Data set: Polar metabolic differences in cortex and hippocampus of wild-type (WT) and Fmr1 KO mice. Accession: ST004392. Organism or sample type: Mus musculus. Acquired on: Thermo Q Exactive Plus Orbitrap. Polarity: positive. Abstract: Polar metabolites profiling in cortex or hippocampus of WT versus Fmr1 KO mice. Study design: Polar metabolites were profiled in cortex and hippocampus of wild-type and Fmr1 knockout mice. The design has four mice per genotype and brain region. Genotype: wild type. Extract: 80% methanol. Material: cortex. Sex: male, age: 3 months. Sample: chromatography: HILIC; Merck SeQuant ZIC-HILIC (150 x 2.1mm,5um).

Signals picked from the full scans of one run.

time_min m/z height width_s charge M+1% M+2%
2.09 660.243 9.6e4 9 - - -
2.09 211.097 9.3e4 6 - - -
2.09 302.232 9.2e4 9 - - -
2.09 800.660 9.1e4 6 - - -
2.09 711.595 8.9e4 7 - - -
2.09 73.137 8.7e4 6 - - -
2.09 150.055 8.6e4 7 - - -
2.09 137.060 8.4e4 13 - - -
2.09 168.066 8.1e4 13 - - -
2.09 155.070 7.7e4 20 - - -
2.09 229.107 7.3e4 10 - - -
2.09 328.223 6.1e4 6 - - -
2.11 305.091 5.2e5 6 - - -
2.11 120.081 4.7e5 9 - - -
2.11 462.190 3.6e5 6 - - -
2.11 238.107 2.6e5 6 - - -
2.11 97.005 2.5e5 14 - - -
2.11 434.195 2.1e5 7 - - -
2.11 502.221 1.4e5 6 - - -
2.11 393.213 1.4e5 9 - - -
2.11 199.096 1.4e5 26 - - -
2.11 314.181 1.4e5 13 - - -
2.11 220.096 1.3e5 6 - - -
2.11 514.222 1.2e5 6 - - -
2.11 213.123 1.2e5 9 - - -
2.11 208.097 1.1e5 7 - - -
2.11 478.221 1.1e5 7 - - -
2.11 332.243 1.1e5 6 - - -
2.11 215.055 1.1e5 6 - - -
2.11 184.060 1.0e5 13 - - -
2.11 297.154 9.9e4 10 - - -
2.11 460.253 9.8e4 10 - - -
2.11 180.102 9.4e4 13 - - -
2.11 184.133 8.8e4 16 - - -
2.11 317.055 7.8e4 9 - - -
2.11 210.112 6.8e4 51 - - -
2.13 529.298 4.8e5 10 1 32 -
2.13 228.123 1.6e5 13 - - -
2.13 187.096 9.5e4 48 - - -
2.13 647.343 8.9e4 9 - - -
2.13 411.169 8.4e4 16 - - -
2.13 226.107 8.3e4 10 - - -
2.13 460.174 6.5e4 7 - - -
2.13 295.165 5.5e4 15 - - -
2.16 219.080 3.6e5 31 - - -
2.16 231.043 1.3e5 17 - - -
2.16 730.166 1.0e5 10 - - -
2.16 367.172 8.0e4 17 - - -
2.16 237.123 5.9e4 20 - - -
2.18 260.185 6.3e5 22 1 12 -
2.18 156.102 8.4e4 44 - - -
2.18 158.082 8.4e4 22 - - -
2.18 175.131 5.8e4 36 - - -
2.18 746.605 4.9e4 29 - - -
2.21 308.091 2.1e5 29 - - -
2.21 163.123 2.1e5 17 - - -
2.21 212.091 2.0e5 7 - - -
2.21 212.105 8.6e4 10 - - -
2.21 184.181 6.9e4 46 - - -
2.21 174.112 6.4e4 39 - - -
2.21 319.070 6.1e4 13 - - -
2.21 195.088 5.0e4 33 - - -
2.23 227.175 1.3e5 25 - - -
2.23 212.084 1.2e5 39 - - -
2.23 217.154 9.7e4 36 - - -
2.23 105.074 6.6e4 45 - - -
2.23 332.138 5.9e4 15 - - -
2.23 729.588 5.2e4 28 - - -
2.23 222.116 5.2e4 36 - - -
2.23 118.082 4.9e4 36 - - -
2.26 72.081 2.4e5 42 - - -
2.26 172.112 2.3e5 7 - - -
2.26 243.185 1.8e5 7 - - -
2.26 214.099 1.2e5 39 - - -
2.26 115.087 1.2e5 7 - - -
2.26 149.074 9.9e4 22 - - -
2.26 74.072 6.5e4 10 - - -
2.26 240.136 5.4e4 7 - - -
2.26 246.133 3.9e4 13 - - -
2.28 146.980 5.4e5 7 - - -
2.28 232.191 2.2e5 85 - - -
2.28 162.058 1.8e5 39 - - -
2.28 138.091 9.8e4 32 - - -
2.28 213.094 7.9e4 44 - - -
2.28 206.154 7.3e4 32 - - -
2.28 141.102 6.1e4 12 - - -
2.28 171.146 5.7e4 12 - - -
2.28 139.050 5.6e4 38 - - -
2.30 172.116 2.4e5 48 - - -
2.30 274.068 1.6e5 29 - - -
2.30 287.044 7.9e4 36 - - -
2.30 157.170 4.2e4 15 - - -
2.30 223.096 3.8e4 31 - - -
2.33 295.047 4.8e4 20 - - -
2.35 212.091 2.1e5 35 - - -
2.35 126.091 1.0e5 46 - - -
2.35 181.062 6.2e4 19 - - -
2.35 119.049 3.7e4 15 - - -
2.38 196.097 4.5e4 35 - - -
2.38 151.087 4.2e4 28 - - -
